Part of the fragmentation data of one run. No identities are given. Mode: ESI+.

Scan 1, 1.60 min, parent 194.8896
(84.9569, 6) (133.9615, 10) (137.0685, 14) (148.9556, 8) (176.9798, 7) (194.8907, 100)

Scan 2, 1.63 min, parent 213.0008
(55.0528, 38) (60.0558, 78) (85.0364, 28) (96.9224, 99) (98.9762, 60) (125.0917, 43)
(138.9630, 55) (139.0530, 100) (150.0612, 17) (158.9050, 19) (166.9648, 46) (167.0921, 70)

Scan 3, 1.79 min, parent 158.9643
(60.0827, 8) (64.9761, 22) (73.0282, 7) (98.9770, 3) (117.0572, 1) (127.0364, 9)
(158.9638, 100)

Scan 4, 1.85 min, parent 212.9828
(62.9826, 6) (84.9621, 4) (97.0259, 8) (115.0042, 10) (118.9200, 57) (128.9810, 6)
(134.9291, 12) (136.9315, 100) (137.0195, 13) (166.9788, 17) (174.8746, 12) (180.9342, 9)
(194.9567, 3) (194.9840, 5) (212.9801, 17)

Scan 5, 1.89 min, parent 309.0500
(56.9632, 3) (100.9903, 11) (112.9868, 3) (128.9857, 86) (135.0025, 22) (145.0163, 18)
(164.9766, 2) (173.0129, 100) (174.9913, 3) (175.9776, 3) (189.0081, 2) (191.0211, 2)
(201.0084, 16) (210.9833, 3) (218.9574, 3) (219.0196, 30)

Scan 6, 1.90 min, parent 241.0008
(102.1304, 26) (124.9373, 20) (126.1047, 20) (133.0057, 12) (133.0170, 4) (139.0209, 22)
(139.0505, 4) (142.9486, 100) (150.9687, 45) (151.8919, 2) (152.9344, 22) (157.0334, 13)
(167.0060, 11) (168.9747, 33) (194.9793, 9)

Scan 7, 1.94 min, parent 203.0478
(66.9987, 6) (72.0416, 6) (85.0142, 47) (85.0265, 35) (94.9983, 13) (112.9772, 18)
(113.0086, 67) (113.0220, 52) (121.0153, 18) (121.9718, 9) (129.0401, 47) (139.0256, 100)
(153.9849, 9) (157.0341, 38) (164.9242, 7) (167.0170, 9) (185.0226, 11)

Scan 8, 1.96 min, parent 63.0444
(62.9637, 98) (62.9852, 100) (63.0070, 31) (63.0236, 56) (63.0417, 15) (63.3274, 4)

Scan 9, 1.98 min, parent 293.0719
(70.0325, 5) (89.9407, 7) (94.9947, 5) (98.9856, 10) (129.0407, 10) (139.0219, 12)
(139.1755, 5) (142.9443, 3) (145.0037, 9) (157.0363, 100) (174.9834, 10) (175.0441, 11)
(180.9035, 3) (184.8743, 4) (184.9366, 6) (185.0250, 12) (203.0349, 6) (210.9777, 3)
(214.9447, 8) (254.9816, 5) (256.9608, 6)

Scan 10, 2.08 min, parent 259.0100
(80.9464, 7) (82.9459, 20) (84.9649, 3) (120.9673, 100) (121.0412, 19) (136.9299, 7)
(139.0495, 9) (140.9522, 3) (154.9713, 11) (161.0323, 4) (164.9275, 3) (166.9734, 3)
(168.9465, 2) (176.9987, 3) (186.9153, 8) (187.9155, 6) (227.8700, 8)

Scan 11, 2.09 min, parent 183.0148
(84.9608, 40) (94.9967, 9) (100.9886, 17) (110.9115, 2) (113.0050, 7) (118.9204, 31)
(122.9821, 6) (128.9852, 13) (136.9287, 100) (139.0256, 18) (140.0839, 8) (150.9738, 6)
(168.2016, 3)

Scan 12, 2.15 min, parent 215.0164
(57.0712, 9) (62.9832, 29) (68.9829, 4) (81.0167, 8) (84.9610, 24) (96.9224, 10)
(108.0104, 10) (115.9214, 25) (134.9605, 8) (136.9323, 100) (140.9202, 8) (140.9524, 12)
(140.9610, 11) (151.9293, 4) (170.9436, 7) (178.8946, 3) (197.9321, 2) (215.0167, 17)

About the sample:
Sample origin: Mus musculus
Mass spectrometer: 6545 Q-TOF LC/MS
Run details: latitude and longitude as deposited: 40.00 N, 83.02 W; extract: chloroform-methanol-water (1:3:1); health: healthy; material: bronchoalveolar lavage fluid; treatment: untreated
Project: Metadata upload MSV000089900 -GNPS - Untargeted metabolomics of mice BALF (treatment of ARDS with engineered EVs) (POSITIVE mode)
